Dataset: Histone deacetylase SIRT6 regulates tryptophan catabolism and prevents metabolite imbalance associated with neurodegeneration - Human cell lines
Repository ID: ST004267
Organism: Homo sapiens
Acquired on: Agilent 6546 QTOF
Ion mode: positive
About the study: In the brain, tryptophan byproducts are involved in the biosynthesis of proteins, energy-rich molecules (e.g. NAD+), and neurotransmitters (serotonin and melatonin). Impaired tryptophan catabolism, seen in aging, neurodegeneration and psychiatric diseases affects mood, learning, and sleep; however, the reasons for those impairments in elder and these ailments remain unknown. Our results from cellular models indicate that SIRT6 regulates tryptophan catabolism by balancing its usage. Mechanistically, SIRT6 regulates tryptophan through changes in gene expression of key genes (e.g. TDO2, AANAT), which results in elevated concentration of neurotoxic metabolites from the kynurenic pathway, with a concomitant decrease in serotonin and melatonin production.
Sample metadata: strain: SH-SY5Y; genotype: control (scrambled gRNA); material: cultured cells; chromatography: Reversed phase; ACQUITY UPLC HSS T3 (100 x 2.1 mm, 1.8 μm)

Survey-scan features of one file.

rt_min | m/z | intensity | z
1.29 | 139.011 | 1.5e4 | -
1.29 | 78.994 | 1.5e4 | -
1.29 | 244.946 | 1.4e4 | -
1.29 | 242.999 | 1.4e4 | -
1.29 | 139.509 | 1.2e4 | -
1.31 | 198.939 | 8.1e4 | -
1.31 | 353.946 | 7.2e4 | 1
1.31 | 138.510 | 7.0e4 | -
1.31 | 110.509 | 6.3e4 | -
1.31 | 280.992 | 6.0e4 | 1
1.31 | 182.962 | 5.4e4 | -
1.31 | 129.979 | 5.4e4 | -
1.31 | 171.005 | 5.1e4 | -
1.31 | 131.022 | 5.0e4 | -
1.31 | 241.999 | 4.5e4 | -
1.31 | 337.969 | 4.2e4 | 2
1.31 | 309.974 | 4.2e4 | -
1.31 | 423.953 | 3.8e4 | -
1.31 | 268.947 | 3.7e4 | -
1.31 | 312.920 | 3.3e4 | -
1.31 | 97.484 | 3.2e4 | -
1.31 | 69.983 | 3.2e4 | -
1.31 | 338.969 | 2.5e4 | -
1.31 | 382.928 | 2.4e4 | -
1.31 | 214.917 | 2.4e4 | -
1.31 | 425.952 | 2.4e4 | -
1.31 | 118.498 | 2.4e4 | -
1.31 | 192.061 | 2.3e4 | -
1.31 | 311.972 | 2.1e4 | -
1.31 | 339.967 | 2.1e4 | -
1.31 | 424.954 | 2.0e4 | -
1.31 | 269.011 | 1.9e4 | -
1.31 | 270.945 | 1.8e4 | -
1.31 | 118.996 | 1.8e4 | -
1.31 | 102.535 | 1.7e4 | -
1.31 | 281.978 | 1.7e4 | -
1.31 | 269.948 | 1.6e4 | -
1.31 | 201.651 | 1.6e4 | -
1.31 | 91.014 | 1.6e4 | -
1.31 | 369.922 | 1.6e4 | -
